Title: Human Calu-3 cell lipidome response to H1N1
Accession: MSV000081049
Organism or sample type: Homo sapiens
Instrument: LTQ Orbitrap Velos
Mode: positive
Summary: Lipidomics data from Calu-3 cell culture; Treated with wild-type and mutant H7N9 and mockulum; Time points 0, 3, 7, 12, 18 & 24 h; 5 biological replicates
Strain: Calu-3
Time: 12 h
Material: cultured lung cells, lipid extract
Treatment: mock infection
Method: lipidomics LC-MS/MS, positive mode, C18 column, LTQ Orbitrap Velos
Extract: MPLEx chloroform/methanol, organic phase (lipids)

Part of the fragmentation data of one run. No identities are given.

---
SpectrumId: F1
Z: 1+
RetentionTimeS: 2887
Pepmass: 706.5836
productMz: [184.073,185.077,186.077,125.000,187.081]
h: [100,28,22,6,3]

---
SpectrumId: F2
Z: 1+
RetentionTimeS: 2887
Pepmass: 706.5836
productMz: [184.007,184.993,186.028,688.584,187.071,689.491,583.726,360.213,648.460,534.994,483.449,671.538]
h: [100,35,28,17,5,3,2,2,1,1,1,1]

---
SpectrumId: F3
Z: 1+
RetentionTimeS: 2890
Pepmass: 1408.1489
productMz: [704.614,703.642,887.717,886.736,705.615,888.690,718.602,686.634,717.625,685.763,719.672,367.106,807.805]
h: [100,79,79,52,27,24,4,3,3,2,2,1,1]

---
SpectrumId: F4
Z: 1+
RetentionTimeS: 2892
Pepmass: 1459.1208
productMz: [939.647,756.608,703.630,770.704,717.680,886.733,685.732,757.395,859.795,940.591,754.674,755.546,880.524]
h: [100,77,52,6,3,3,2,2,1,1,1,1,1]

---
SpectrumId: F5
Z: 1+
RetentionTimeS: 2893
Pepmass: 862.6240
productMz: [844.655,520.562,677.588,494.262,555.464,762.616,591.357,540.366,291.305,367.299,806.475,650.575,538.530,332.381,700.724,325.342,803.681]
h: [100,16,14,6,4,4,3,3,3,3,2,2,2,2,2,2,1]

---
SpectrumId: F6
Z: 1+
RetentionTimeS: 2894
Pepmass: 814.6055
productMz: [629.569,184.105,716.588,796.933,758.614,755.551,754.475,628.601,802.185,631.567,501.264,750.858,596.613,677.612,673.681,520.472,662.018,415.280,200.191,757.865,797.613,544.600]
h: [100,97,69,45,33,31,27,26,25,18,15,10,10,9,8,7,6,6,6,6,5,3]

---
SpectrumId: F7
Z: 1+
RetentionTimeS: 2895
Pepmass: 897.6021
productMz: [637.683,367.761,879.852,870.204,838.890,639.831,703.846,614.655,590.992,542.448,526.866,832.000,670.368,862.974,662.382,714.364,861.782,638.484,439.207,462.419,615.685,527.691]
h: [100,26,24,16,14,13,12,11,10,9,9,8,8,8,8,8,7,7,7,6,6,6]

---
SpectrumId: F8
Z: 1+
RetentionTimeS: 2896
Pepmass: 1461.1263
productMz: [940.713,939.698,757.612,756.600,704.675,703.664,941.743,758.626,771.647,770.731,705.633,718.631,685.717,881.812,717.723,1401.217,772.597,1442.305,686.636,887.762,860.849]
h: [100,69,68,57,51,48,21,15,10,9,7,3,3,2,2,2,2,1,1,1,1]

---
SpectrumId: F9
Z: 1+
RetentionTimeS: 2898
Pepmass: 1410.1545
productMz: [184.073,185.077,186.077,125.000,1297.141,187.080,98.984,1268.495]
h: [100,21,11,6,2,2,1,1]

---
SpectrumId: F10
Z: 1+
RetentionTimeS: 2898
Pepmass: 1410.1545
productMz: [705.650,706.630,889.724,888.763,704.685,887.718,890.717,703.670,707.639,886.830,719.774,686.718,718.660,720.765,1392.117,891.329,829.757,688.770,721.752,687.690,791.769,1393.106]
h: [100,94,84,77,74,39,37,26,23,12,6,5,5,3,2,2,2,2,2,2,1,1]

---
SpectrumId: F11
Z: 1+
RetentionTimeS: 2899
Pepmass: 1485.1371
productMz: [965.683,782.605,703.584,964.694,781.670,963.691,780.573,704.560,796.681,717.703,886.762,685.674,1426.083,705.722,795.744,966.660,885.803,1467.177,794.715,906.639]
h: [100,77,49,17,12,9,9,8,8,3,2,2,2,2,1,1,1,1,1,1]

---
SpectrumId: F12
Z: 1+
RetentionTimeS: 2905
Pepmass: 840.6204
productMz: [184.005,781.634,822.655,766.712,655.649,823.721,780.512,654.853,653.528,598.288,558.285,673.488,784.789,528.352,580.769,568.524,627.733,812.617,765.620,238.152,536.607,630.354]
h: [100,99,89,76,56,47,39,33,26,25,21,20,20,19,18,16,15,14,14,12,12,11]

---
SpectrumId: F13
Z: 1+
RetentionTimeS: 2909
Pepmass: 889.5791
productMz: [629.750,871.860,524.338,625.455,640.849,502.611,583.377,605.312,636.891,872.805,854.017,345.262,704.971,745.917,830.180,719.659,772.875,870.870]
h: [100,17,8,5,5,4,4,3,3,3,3,3,2,2,2,2,1,1]

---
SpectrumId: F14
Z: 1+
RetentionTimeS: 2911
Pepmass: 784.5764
productMz: [183.985,184.970,186.032,766.691,686.741,207.901,577.579,697.514,725.618,520.478,503.422,599.691,723.578,625.521,601.653,617.710]
h: [100,21,11,6,4,4,3,3,3,3,2,2,2,1,1,1]

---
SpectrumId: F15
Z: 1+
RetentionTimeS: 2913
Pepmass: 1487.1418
productMz: [966.734,783.655,965.763,782.660,704.669,703.643,967.722,784.639,797.684,705.677,796.714,886.746,718.731,887.880,756.738,730.623,798.755,685.734,1427.187,717.810,907.783,686.718]
h: [100,75,66,56,49,40,31,20,9,8,6,3,3,2,2,2,2,2,2,2,1,1]

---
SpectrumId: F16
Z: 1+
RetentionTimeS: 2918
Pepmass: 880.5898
productMz: [373.274,820.668,183.984,637.075,862.680,502.425,712.992,863.534,756.864,603.483,793.305,250.096,795.877,662.394,821.963,600.290,740.309]
h: [100,90,86,77,74,74,72,62,58,56,47,35,26,26,24,23,22]

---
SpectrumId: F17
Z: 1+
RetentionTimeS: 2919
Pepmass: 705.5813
productMz: [184.018,184.995,687.620,186.046]
h: [100,33,17,13]

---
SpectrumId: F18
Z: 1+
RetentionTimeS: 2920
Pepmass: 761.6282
productMz: [184.021,576.591,703.687,185.097,743.768,663.550,702.688,664.551,575.562,621.221,701.754,432.046,504.988,324.202,479.738,607.627,283.091,632.628,456.383,729.152,548.455,525.370]
h: [100,38,37,21,18,15,7,5,5,5,4,4,4,3,3,2,2,2,2,2,2,1]

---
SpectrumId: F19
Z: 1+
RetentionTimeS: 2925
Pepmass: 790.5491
productMz: [605.587,604.609,692.461,603.640,184.006,731.571,772.694,649.629,773.604,606.492]
h: [100,16,16,12,6,3,3,2,2,1]

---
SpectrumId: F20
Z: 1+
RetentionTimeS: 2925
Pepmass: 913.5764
productMz: [283.018,184.073,369.278,341.305,284.022,313.253,631.555,285.023,653.545,295.242,271.241,671.559,913.572,95.085,782.336,161.894,183.115,318.082,243.212,536.763,633.720,849.686]
h: [100,49,36,36,29,24,21,19,19,16,8,5,5,4,4,4,4,4,4,4,4,4]

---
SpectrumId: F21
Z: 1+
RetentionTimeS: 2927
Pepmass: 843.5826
productMz: [784.704,796.646,815.094,765.066,825.721,661.532,593.579,787.362,820.382,615.791,660.524,283.174,559.226,740.973,334.202,756.046,688.709,816.723,756.811,184.035,783.129,742.630]
h: [100,90,87,76,71,61,59,58,53,47,46,42,39,36,34,32,32,29,22,22,21,20]

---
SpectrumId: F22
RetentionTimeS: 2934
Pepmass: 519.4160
productMz: [265.165,504.278,341.363,506.464]
h: [100,69,25,20]

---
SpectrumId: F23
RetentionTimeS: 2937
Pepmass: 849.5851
productMz: [221.969,748.639,831.654,751.599,789.564,730.714,763.488,766.002,725.461,708.525,589.891,787.708,831.036,731.694,726.542,707.579,481.301,754.516,735.736,790.780,610.199,761.739]
h: [100,81,80,79,58,57,46,43,42,38,36,32,29,25,24,21,21,21,21,21,20,19]

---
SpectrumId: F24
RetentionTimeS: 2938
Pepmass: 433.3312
productMz: [98.984,210.950,208.953,149.023,320.919,322.916,212.945,238.826,205.755]
h: [100,31,23,9,6,4,3,1,1]

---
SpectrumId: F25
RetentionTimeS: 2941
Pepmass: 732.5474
productMz: [184.008,185.032,713.781,715.604,185.966,669.651,714.718,521.378,496.531,608.598,475.520,672.482,537.492]
h: [100,13,4,2,2,2,2,1,1,1,1,1,1]

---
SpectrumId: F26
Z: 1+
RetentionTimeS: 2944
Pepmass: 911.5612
productMz: [651.593,282.984,629.613,669.647,652.631,341.307,627.354,264.988]
h: [100,44,20,5,1,1,1,1]

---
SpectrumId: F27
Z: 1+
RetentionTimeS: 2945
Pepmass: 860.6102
productMz: [184.073,207.998,185.077,262.051,120.966,675.529,653.547,186.077,283.018,110.022,677.543,124.999,109.100,615.508,216.979,345.327,786.351,107.086,291.817,672.910,801.518,358.256]
h: [100,57,17,13,12,9,9,6,6,3,3,2,2,2,2,2,2,2,1,1,1,1]

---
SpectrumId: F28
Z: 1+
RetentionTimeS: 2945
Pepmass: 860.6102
productMz: [675.720,773.667,207.990,653.591,762.642,801.553,185.097,488.491,816.603,831.197,800.534,841.945,595.652,536.728,518.518,796.533,802.399,842.710,660.361,184.110,575.352,815.457]
h: [100,94,50,46,41,29,23,19,19,17,16,15,15,14,13,12,11,11,11,11,10,10]

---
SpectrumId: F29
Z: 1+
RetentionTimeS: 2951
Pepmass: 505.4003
productMz: [487.794,417.223,193.198,352.699,447.270]
h: [100,97,83,36,29]

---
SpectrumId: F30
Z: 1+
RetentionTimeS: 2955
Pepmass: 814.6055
productMz: [716.711,755.688,729.614,490.221,184.122,571.540,805.277,502.680,516.355,797.690,489.361,667.068,784.352,511.274,573.525,758.591,782.851,795.770,801.114,796.829,625.725,496.199]
h: [100,76,57,52,48,36,35,25,22,21,21,19,18,17,16,14,13,11,9,9,9,8]
